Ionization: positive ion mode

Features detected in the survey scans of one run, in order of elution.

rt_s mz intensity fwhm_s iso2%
312 433.114 1.6e1 3 -
312 186.957 3.3e1 4 -
313 100.513 1.1e1 4 -
313 169.980 1.1e1 2 -
313 191.145 1.4e1 3 -
313 110.021 1.3e1 5 -
314 209.158 2.6e1 4 -
314 357.144 2.1e1 3 -
314 102.012 1.2e1 9 -
314 145.939 2.0e1 4 -
314 123.044 1.6e1 3 -
315 105.035 2.2e1 3 -
315 401.172 1.5e1 4 -
316 130.011 1.6e1 10 -
317 115.971 1.2e1 12 -
317 634.098 1.3e1 4 -
318 354.103 2.5e1 3 -
318 829.181 3.0e1 3 -
318 522.258 2.7e1 4 -
319 330.077 1.1e1 5 -
319 464.126 4.2e1 4 -
319 100.509 1.2e1 4 -
320 507.118 3.5e1 4 -
320 102.015 1.4e1 6 -
321 416.267 2.5e1 4 -
321 169.982 1.2e1 5 -
321 137.099 1.2e1 4 -
321 141.961 3.2e1 13 -
321 133.104 3.2e1 3 -
321 209.154 1.2e1 4 -
322 110.018 1.3e1 8 -
325 128.953 5.3e1 6 -
325 169.985 1.7e1 8 -
326 520.237 2.0e1 6 -
326 128.957 5.4e1 15 -
326 156.970 1.1e1 2 -
327 182.981 1.3e1 6 -
327 102.016 1.5e1 2 -
327 115.966 1.5e1 11 -
328 437.161 1.0e1 4 -
328 659.195 5.7e1 5 -
328 660.210 2.4e1 3 -
328 492.124 1.1e1 3 -
329 744.217 4.4e1 4 -
329 158.006 3.1e1 27 -
331 159.971 1.2e1 3 -
331 745.204 5.4e1 4 -
331 396.072 1.0e1 3 -
332 754.270 5.5e1 3 -
332 331.091 3.0e1 2 -
332 714.209 1.6e1 3 -
333 141.962 3.8e1 7 -
333 100.511 1.3e1 15 -
333 112.961 1.3e1 3 -
333 130.013 1.3e1 11 -
333 117.939 1.2e1 9 -
334 172.000 1.8e1 6 -
334 110.021 1.7e1 13 -
334 154.993 1.3e1 6 -
334 801.236 3.5e1 5 -
334 557.172 2.0e1 3 -
335 102.017 1.4e1 8 -
337 159.969 1.4e1 5 -
339 111.985 2.6e1 9 -
340 110.019 2.1e1 7 -
341 186.960 4.6e1 15 -
341 114.972 1.6e1 11 -
342 567.169 3.7e1 3 -
342 158.009 2.2e1 12 -
342 111.988 2.0e1 12 -
343 102.015 1.2e1 7 -
345 771.215 4.4e1 4 -
347 331.090 3.8e1 5 -
347 213.153 2.1e1 5 -
348 186.964 4.0e1 8 -
348 112.963 1.5e1 13 -
348 579.138 5.8e1 5 -
348 186.960 3.7e1 9 -
348 117.939 1.0e1 4 -
350 130.013 1.6e1 8 -
350 169.979 1.6e1 7 -
350 182.966 1.2e1 4 -
351 154.991 2.2e1 8 -
352 210.027 1.0e1 2 -
354 102.015 1.4e1 3 -
354 171.156 1.1e1 5 -
354 149.957 1.0e1 4 -
355 237.962 3.7e1 5 -
355 139.041 3.6e1 5 -
355 121.030 2.0e1 3 -
355 1707.348 1.1e1 6 -
356 1025.286 1.4e1 4 -
356 182.982 1.4e1 4 -
356 169.980 1.7e1 7 -
357 358.147 2.0e1 3 -
357 1465.930 1.0e1 4 -
358 114.978 1.2e1 4 -
359 130.970 5.7e1 44 -
359 112.961 1.2e1 10 -
360 687.204 1.1e1 4 -
